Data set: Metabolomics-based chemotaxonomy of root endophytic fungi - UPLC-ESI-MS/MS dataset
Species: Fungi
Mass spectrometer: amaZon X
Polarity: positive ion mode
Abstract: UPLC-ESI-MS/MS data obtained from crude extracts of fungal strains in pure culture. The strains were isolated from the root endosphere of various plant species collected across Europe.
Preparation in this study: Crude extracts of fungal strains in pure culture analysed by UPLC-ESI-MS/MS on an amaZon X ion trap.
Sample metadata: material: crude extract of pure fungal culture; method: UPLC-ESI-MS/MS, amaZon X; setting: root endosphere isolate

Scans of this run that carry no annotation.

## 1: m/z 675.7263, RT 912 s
m/z;Int.
336.2225;14.1
350.2000;20.2
389.2029;23.8
419.1906;24.8
541.3039;30.9
549.2625;17.5
563.2992;46.6
655.5842;68.1
656.5679;29.5
657.4541;31.0
658.3809;14.3
670.3900;21.8
671.4248;15.3
673.4579;100.0

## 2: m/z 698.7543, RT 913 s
m/z;Int.
385.2641;15.1
501.3458;30.6
502.4168;6.7
515.3444;5.4
516.4213;4.5
517.3907;4.4
519.3151;15.5
520.3579;5.4
533.2823;5.5
653.3289;100.0
654.3465;42.2
693.6344;12.3
694.4902;5.6
695.4863;4.9

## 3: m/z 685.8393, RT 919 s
m/z;Int.
246.1154;35.7
309.2406;54.0
322.1191;25.9
439.0844;43.6
515.2744;46.8
516.4280;25.0
552.2102;48.7
615.5427;39.6
619.6931;100.0
620.2435;60.1
640.2858;70.1
641.3198;54.2
642.2410;24.6
682.6778;42.4

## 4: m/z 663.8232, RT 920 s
m/z;Int.
495.2860;17.2
496.2855;6.1
551.2913;57.9
552.2780;22.9
607.3088;100.0
608.2760;37.8
609.2758;6.0

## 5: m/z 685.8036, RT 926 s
m/z;Int.
196.0842;7.1
313.2701;21.6
314.2723;11.7
383.1787;10.2
482.7406;10.4
527.3073;10.5
528.2407;14.3
626.2415;9.7
639.3975;12.6
640.2875;100.0
641.0744;17.8
641.4650;7.5
642.1483;18.7
653.5843;9.7

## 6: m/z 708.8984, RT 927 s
m/z;Int.
607.3165;25.8
608.3085;12.1
663.4022;100.0
663.5991;9.7
664.3713;51.2
665.3843;6.7

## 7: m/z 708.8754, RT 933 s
m/z;Int.
607.3454;32.3
608.3260;11.3
663.4136;100.0
664.3249;50.3
665.3996;7.2

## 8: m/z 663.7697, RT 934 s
m/z;Int.
337.1614;4.5
495.2654;15.3
496.1728;4.9
549.2133;6.5
551.2938;78.6
552.2745;22.3
607.3071;100.0
608.3096;39.4
609.2894;7.1

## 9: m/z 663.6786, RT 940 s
m/z;Int.
336.1465;4.5
449.1491;4.4
495.2682;15.4
496.2626;8.7
549.2732;12.1
550.2301;8.4
551.2487;64.4
552.2653;23.0
553.2581;8.7
606.9667;4.5
607.3273;100.0
608.2832;33.1
609.3354;5.1
661.5970;5.1

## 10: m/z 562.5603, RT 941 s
m/z;Int.
264.2659;8.6
265.2915;6.6
278.2142;9.1
294.2935;25.9
296.2682;100.0
297.2349;18.0
306.2586;48.2
307.2460;10.4
312.2795;62.8
313.2780;16.6
314.3277;11.0
336.2580;31.8
544.5098;21.2
545.5398;10.1

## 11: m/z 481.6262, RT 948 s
m/z;Int.
325.2031;13.1
355.1878;100.0
356.1956;22.1

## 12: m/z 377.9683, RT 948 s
m/z;Int.
157.1060;47.2
159.1545;99.6
171.0956;100.0
185.1366;33.4
197.1936;34.3
199.1636;21.4
251.1644;52.5
253.1388;96.5
271.2191;21.2
283.2080;19.6
293.2255;71.5
294.1258;22.4
295.2436;36.6
309.2103;54.3
